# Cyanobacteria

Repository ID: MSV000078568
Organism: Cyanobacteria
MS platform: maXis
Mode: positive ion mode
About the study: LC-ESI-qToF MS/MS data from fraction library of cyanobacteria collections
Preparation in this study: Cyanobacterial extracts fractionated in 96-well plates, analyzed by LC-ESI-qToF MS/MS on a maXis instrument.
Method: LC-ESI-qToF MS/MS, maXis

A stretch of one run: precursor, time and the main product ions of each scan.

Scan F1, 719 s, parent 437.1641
129.988=73
132.986=60
162.050=73
183.844=70
184.884=70
188.989=63
197.981=91
208.165=75
214.847=55
226.959=66
233.036=63
235.130=58
295.297=63
301.170=55
320.860=55
371.151=57
388.868=55
389.359=55
397.318=73
399.200=63
434.285=100
435.288=43

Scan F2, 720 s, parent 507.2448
155.074=38
171.073=39
256.256=64
267.144=42
280.255=37
284.291=40
286.313=38
300.969=37
321.231=41
369.122=35
387.199=38
437.230=100
439.178=50
441.296=50
442.298=35
464.270=36
469.328=41
475.310=38
503.447=45
504.345=39
504.512=43
505.323=57

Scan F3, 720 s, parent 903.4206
226.951=100
237.213=10
243.942=10
265.959=10
294.934=12
311.295=10
359.212=10
362.924=14
364.925=11
429.351=14
430.911=20
455.310=9
469.920=12
498.905=11
566.886=12
575.271=12
625.253=14
634.877=21
702.861=11
771.484=15
879.568=10
899.603=11

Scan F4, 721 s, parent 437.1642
102.127=61
129.987=46
165.019=54
172.115=65
184.885=46
218.916=46
265.958=96
282.949=52
298.320=46
299.077=49
300.962=100
317.153=55
367.110=51
371.151=45
375.279=65
393.322=41
434.292=69
435.166=41
435.209=54
435.238=44
435.294=62
435.345=52

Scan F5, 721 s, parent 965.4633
216.931=23
226.951=100
324.985=24
352.807=26
362.933=36
371.151=26
379.903=24
452.507=23
495.199=24
521.058=27
522.602=26
529.325=23
601.483=26
628.412=23
641.180=29
655.233=26
658.415=26
668.316=26
709.371=40
711.389=23
961.604=26
963.844=24

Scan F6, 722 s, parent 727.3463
161.078=24
184.886=29
226.947=33
243.940=26
285.004=27
301.176=24
322.976=26
352.889=28
362.916=63
437.256=25
591.370=30
655.503=23
656.489=33
657.365=24
685.432=100
686.436=39
688.457=30
723.518=35
725.001=23
725.417=24
725.508=32
725.660=24

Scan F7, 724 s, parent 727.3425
179.076=37
182.904=34
184.065=33
292.953=35
311.284=37
317.968=33
489.169=33
500.237=35
566.885=39
601.298=37
631.314=32
658.400=38
663.467=37
681.467=39
685.434=100
686.433=73
687.484=40
724.493=75
725.453=44
725.469=60
725.694=44
727.342=32

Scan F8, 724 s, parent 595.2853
125.134=43
158.964=37
235.170=32
258.915=39
282.280=33
327.332=37
352.224=35
359.197=44
362.922=47
497.464=36
507.621=53
525.296=43
526.284=65
538.592=33
553.384=33
553.446=56
553.578=33
563.333=33
566.894=34
593.311=43
593.478=100
593.631=50

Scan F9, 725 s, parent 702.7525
158.965=29
159.969=11
164.920=9
226.949=88
362.922=22
430.913=100
431.920=15
469.920=10
498.900=26
548.389=10
566.888=22
569.299=10
569.460=10
592.389=9
635.415=12
639.491=12
699.460=14
699.516=18
700.422=15
700.528=11
700.620=10
701.031=11

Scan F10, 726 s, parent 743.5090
122.110=14
158.964=20
200.962=15
226.950=63
238.975=17
242.925=15
265.962=24
288.235=15
380.312=65
381.317=53
382.315=36
430.910=25
439.387=69
473.996=17
481.263=15
487.279=16
605.899=29
657.374=15
678.616=15
720.430=14
741.469=41
741.607=100

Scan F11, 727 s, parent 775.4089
97.025=30
141.070=25
185.134=30
226.948=73
243.081=26
265.970=28
352.240=31
362.925=34
401.937=38
497.308=66
497.537=30
519.292=39
520.296=43
522.305=26
547.328=39
566.900=27
639.405=26
640.892=28
710.564=28
771.489=100
772.483=46
773.489=51

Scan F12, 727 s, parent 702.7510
158.964=53
172.090=8
173.072=8
226.950=100
294.937=15
362.929=34
364.250=10
365.934=9
430.912=66
431.914=11
498.896=14
566.886=16
567.332=8
569.327=11
639.601=8
641.460=8
692.519=9
699.399=8
699.451=8
700.408=16
700.628=12
700.733=10

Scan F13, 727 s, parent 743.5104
116.071=14
165.009=8
226.949=19
266.258=8
309.193=8
352.326=8
362.301=8
380.314=100
381.316=26
382.315=8
401.944=13
430.913=21
466.309=8
469.927=18
472.928=8
607.463=8
659.541=11
678.597=25
740.622=12
741.396=8
741.475=11
741.618=31

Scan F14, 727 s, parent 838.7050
158.963=13
226.951=100
311.292=7
362.929=10
367.283=7
387.254=7
412.913=7
430.911=26
444.385=7
540.297=7
566.894=15
567.904=14
567.946=7
573.452=7
585.453=9
634.875=9
672.847=7
702.861=15
770.859=8
772.480=9
772.653=7
775.534=15

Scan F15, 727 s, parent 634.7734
134.925=11
147.079=13
158.963=45
159.967=21
165.009=11
175.073=11
201.067=11
226.950=100
228.954=11
230.987=11
231.063=13
282.207=12
292.950=10
362.928=53
386.311=13
430.912=66
431.915=25
498.891=19
498.993=11
527.895=12
569.311=25
631.360=11

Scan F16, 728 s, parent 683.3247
115.073=38
150.125=44
158.967=40
165.089=40
173.078=35
255.151=37
257.069=42
273.074=36
297.278=36
378.351=35
399.249=42
455.215=60
471.372=49
524.345=37
659.404=44
679.448=62
679.480=61
679.886=44
680.426=45
680.463=51
681.409=56
681.500=100

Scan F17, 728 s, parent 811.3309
89.062=31
136.114=30
150.130=64
220.129=27
226.952=80
265.963=41
270.988=33
294.931=38
362.930=33
406.983=27
430.915=29
498.896=41
522.374=36
544.334=27
555.221=44
556.228=44
583.253=100
584.250=35
807.557=35
809.483=45
809.539=42
809.595=60

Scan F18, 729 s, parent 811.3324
150.126=90
158.962=29
226.949=74
263.152=25
265.960=45
270.982=34
288.999=23
310.887=24
344.892=27
430.919=44
515.889=31
537.910=54
555.210=76
556.233=33
583.250=100
584.260=32
586.258=47
605.894=36
678.598=26
719.858=31
740.553=24
809.558=51

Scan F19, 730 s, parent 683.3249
158.964=91
191.933=53
214.112=58
219.058=56
242.166=73
298.922=72
349.269=70
395.322=59
429.346=61
467.542=56
533.082=56
577.518=55
608.393=53
613.332=57
614.336=77
661.498=56
663.445=82
680.510=100
681.371=58
681.414=72
681.461=100
681.480=56

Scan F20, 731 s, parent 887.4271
226.950=8
430.916=7
531.238=29
532.238=13
548.237=11
549.248=20
559.230=19
560.231=19
561.241=6
577.230=6
583.265=6
590.247=7
591.259=100
592.261=40
608.262=17
609.267=49
610.276=25
611.269=6
869.562=10
870.561=9
885.475=21
885.720=6

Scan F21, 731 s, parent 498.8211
90.978=9
158.963=30
188.066=6
226.949=100
227.960=5
261.123=5
269.311=6
283.799=5
294.943=8
305.160=6
362.925=18
422.738=6
428.225=5
431.926=5
452.456=7
455.304=11
456.319=6
457.269=5
461.196=6
495.748=7
497.264=11
497.319=10

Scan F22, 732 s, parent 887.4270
226.950=8
503.239=9
515.239=6
531.236=34
532.244=9
548.236=9
549.249=21
550.250=11
559.234=29
560.235=9
590.240=7
591.259=100
592.263=50
593.270=10
607.245=9
608.262=14
609.268=57
610.274=27
869.558=12
870.565=10
885.477=15
885.715=11

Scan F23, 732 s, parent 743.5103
107.054=7
129.986=7
159.967=7
226.949=12
261.027=7
265.252=7
336.362=7
380.317=100
381.320=23
399.336=9
439.388=25
439.503=7
440.390=9
441.382=7
447.909=7
569.449=7
570.711=9
678.618=10
679.594=8
699.632=8
741.471=13
741.609=17

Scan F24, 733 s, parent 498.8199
90.982=10
123.121=10
142.131=7
156.083=8
158.962=12
191.110=7
226.951=100
241.152=7
294.939=7
298.912=8
362.926=19
363.935=8
375.087=7
395.156=7
430.924=13
431.270=7
453.296=8
455.383=7
464.270=8
493.263=7
495.585=7
497.255=15

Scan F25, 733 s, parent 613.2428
95.087=56
147.069=66
158.962=53
226.950=57
255.230=48
269.073=49
270.318=51
270.976=49
283.262=88
283.328=48
356.063=65
357.164=62
482.368=48
510.293=56
520.583=57
566.595=53
567.568=72
609.435=65
610.424=100
611.326=49
611.363=100
611.405=92

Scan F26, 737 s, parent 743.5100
116.068=10
226.949=12
265.959=13
297.235=6
336.323=7
362.929=11
380.314=100
381.319=16
430.914=11
439.385=16
440.390=12
469.917=19
470.929=6
498.902=9
537.915=8
605.891=8
609.336=6
610.510=6
675.639=8
739.533=8
741.471=13
741.615=15

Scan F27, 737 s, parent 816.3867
133.002=16
158.961=27
204.063=16
211.075=16
226.951=36
274.208=17
274.993=18
294.935=16
362.916=40
415.252=16
542.995=18
555.214=24
555.835=17
556.210=33
557.208=24
558.225=18
583.239=28
792.432=17
812.460=80
813.460=100
813.545=22
814.469=46

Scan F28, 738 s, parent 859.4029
150.130=36
158.959=36
174.941=37
207.104=69
224.111=29
226.951=100
265.963=37
303.110=30
339.166=29
362.927=42
379.101=34
402.287=30
430.913=71
441.250=37
441.299=37
458.035=41
473.134=33
651.877=44
754.578=38
856.665=63
857.206=36
857.672=73

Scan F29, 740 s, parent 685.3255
226.879=16
331.065=5
353.155=5
357.961=5
362.808=7
363.196=5
430.947=9
486.804=5
498.741=8
568.777=5
584.085=6
605.383=5
613.166=5
614.147=5
621.316=5
681.198=5
682.342=8
682.451=5
682.907=5
683.215=100
683.370=7
683.405=7

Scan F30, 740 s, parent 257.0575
156.018=42
179.043=39
214.050=47
255.032=53
255.098=46
255.130=48
257.055=100

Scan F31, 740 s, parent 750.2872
127.038=6
150.083=7
270.887=5
318.201=6
344.070=7
393.174=5
446.751=5
497.160=6
632.259=6
683.206=7
693.129=12
695.135=8
696.129=7
709.153=100
710.160=28
710.470=6
711.153=53
712.155=14
713.159=9
746.396=7
746.609=13
747.619=8

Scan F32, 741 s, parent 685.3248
148.976=12
150.085=13
158.914=18
177.060=15
203.040=12
206.968=18
224.973=12
226.881=41
266.920=12
311.190=12
330.144=12
342.898=12
428.950=21
440.056=12
462.792=14
464.801=13
546.130=13
664.281=26
681.585=14
683.220=100
683.383=23
685.331=21

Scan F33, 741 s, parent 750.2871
226.885=7
251.023=4
259.055=4
314.963=5
381.208=4
574.372=4
632.253=4
683.222=4
685.216=5
693.131=9
694.126=4
695.122=4
709.155=100
710.161=59
711.152=50
712.159=17
713.165=7
746.325=5
746.413=4
746.626=4
747.185=5
747.607=4

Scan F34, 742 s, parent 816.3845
120.040=8
150.079=100
171.081=7
184.024=8
226.879=20
266.891=10
272.915=8
419.173=8
479.145=8
489.689=8
555.050=10
556.048=9
583.073=12
584.068=8
585.073=15
685.220=11
795.687=9
797.467=7
812.207=49
813.208=41
814.211=12
814.819=8

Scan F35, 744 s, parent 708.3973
383.135=5
439.202=16
440.204=5
489.918=3
495.265=49
496.269=23
551.327=33
552.332=13
607.392=15
608.393=12
663.454=100
663.562=3
664.457=49
665.461=7
705.132=4
705.417=3
705.512=4
706.786=3

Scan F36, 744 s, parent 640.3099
112.123=22
123.113=20
155.070=21
163.032=24
169.008=21
187.153=22
255.164=21
261.123=22
287.145=34
311.291=20
322.237=23
371.165=27
379.912=20
429.330=22
558.555=22
569.305=100
569.347=26
636.670=32
637.358=34
637.377=29
638.397=48
638.630=26

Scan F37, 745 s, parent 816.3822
135.105=12
150.126=100
151.130=47
226.948=39
270.119=12
270.980=24
379.920=11
401.984=13
555.217=11
561.380=11
567.246=11
584.251=21
585.261=17
622.919=12
645.487=11
685.443=18
745.576=11
812.466=62
813.466=93
813.628=16
813.818=12
814.487=38

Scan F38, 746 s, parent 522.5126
151.149=41
215.095=37
216.918=38
239.133=38
240.272=52
268.299=100
270.983=46
298.346=37
301.907=39
373.160=39
385.272=37
480.510=40
480.557=43
481.526=47
485.289=43
492.287=53
499.092=38
516.850=45
518.878=47
519.306=46
520.564=72
520.818=40

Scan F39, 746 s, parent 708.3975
129.991=7
172.111=8
226.952=16
235.125=7
439.206=35
440.205=12
495.267=100
495.422=8
496.271=58
497.276=7
551.326=53
552.326=26
553.340=16
570.341=8
607.387=30
608.394=11
663.454=74
664.459=50
665.454=8
705.496=7
706.135=8
706.510=10

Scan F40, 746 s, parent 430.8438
158.966=21
226.952=100
227.955=19
228.960=4
229.011=7
231.082=5
267.191=4
303.066=5
361.241=5
362.924=8
363.924=4
371.225=5
415.248=7
428.239=5
428.266=4
428.318=3
429.170=5
429.214=4
429.270=6
429.315=5

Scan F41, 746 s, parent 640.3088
150.128=67
158.963=53
197.976=53
215.089=60
252.151=64
263.208=68
270.977=56
283.259=100
294.243=56
345.107=57
362.919=73
429.249=54
431.916=65
463.179=54
504.963=64
520.566=93
566.257=53
569.307=56
570.313=73
607.900=59
637.394=63
637.851=65

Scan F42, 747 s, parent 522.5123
136.876=38
184.888=34
209.091=33
254.281=32
270.310=78
271.317=35
284.296=34
301.173=35
318.874=32
331.833=34
333.819=37
432.299=32
446.690=52
456.326=40
466.550=33
484.801=36
485.787=35
519.230=36
519.327=41
519.553=100
519.820=35
520.559=32

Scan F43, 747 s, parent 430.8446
90.978=7
133.085=7
134.999=11
158.964=27
172.113=7
177.116=7
207.107=8
226.950=100
227.952=13
311.293=12
314.212=6
349.199=7
360.141=6
362.920=7
391.191=6
415.249=8
428.263=6
428.366=6
429.204=5
429.276=7
429.316=12

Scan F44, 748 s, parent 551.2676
122.097=36
209.036=33
254.289=35
282.317=35
442.298=37
465.250=32
465.510=30
470.326=37
477.329=36
481.261=82
483.260=32
485.296=32
492.544=100
503.249=35
503.304=31
508.541=31
509.834=34
518.328=35
520.315=38
548.518=54
548.583=32
549.373=47

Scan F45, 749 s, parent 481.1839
122.101=37
158.964=61
197.972=36
209.033=46
256.255=38
275.155=43
342.255=41
345.897=41
367.278=37
369.791=59
371.178=36
420.891=56
433.305=51
441.290=62
442.297=100
443.244=41
467.374=43
478.168=38
479.243=71
479.361=35
479.470=57
479.528=34

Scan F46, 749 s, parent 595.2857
158.962=71
174.082=35
226.953=100
255.291=43
293.133=39
311.323=42
314.335=41
343.234=35
362.923=60
430.933=39
439.790=41
492.550=39
506.553=34
525.282=66
526.281=53
550.591=38
578.580=41
592.393=38
592.478=41
593.330=37
593.363=93
593.497=34

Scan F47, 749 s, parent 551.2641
210.113=61
235.133=51
242.925=48
282.323=61
283.334=62
287.158=53
298.345=95
317.149=44
336.949=53
348.326=67
401.948=46
441.281=47
465.237=45
469.321=67
481.258=100
483.269=52
492.546=69
492.762=46
503.240=96
508.531=89
508.572=62
549.403=58

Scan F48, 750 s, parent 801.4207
136.111=36
158.963=45
226.951=77
227.966=26
239.234=55
300.979=30
313.271=30
328.229=28
362.269=27
362.920=76
430.901=46
432.920=39
464.887=26
497.307=59
498.306=59
498.894=34
527.862=25
545.309=38
769.484=38
798.982=30
799.489=100
799.634=34

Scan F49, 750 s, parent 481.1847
158.964=23
256.265=25
265.961=27
271.159=21
277.914=19
283.253=23
330.168=25
371.162=19
398.886=18
410.135=20
441.292=100
442.311=23
453.024=18
476.360=20
479.243=28
479.347=37

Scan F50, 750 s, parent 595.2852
158.962=39
166.097=34
173.077=30
183.111=32
205.153=31
226.948=97
252.881=32
253.064=38
268.293=34
298.186=34
350.166=31
379.923=32
459.889=32
484.546=31
503.987=32
525.284=100
526.287=38
526.341=32
529.815=31
557.431=37
592.668=38
593.368=47

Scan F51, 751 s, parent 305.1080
88.922=4
150.001=4
158.937=5
191.068=4
290.816=4
303.048=4
303.093=6
305.108=100
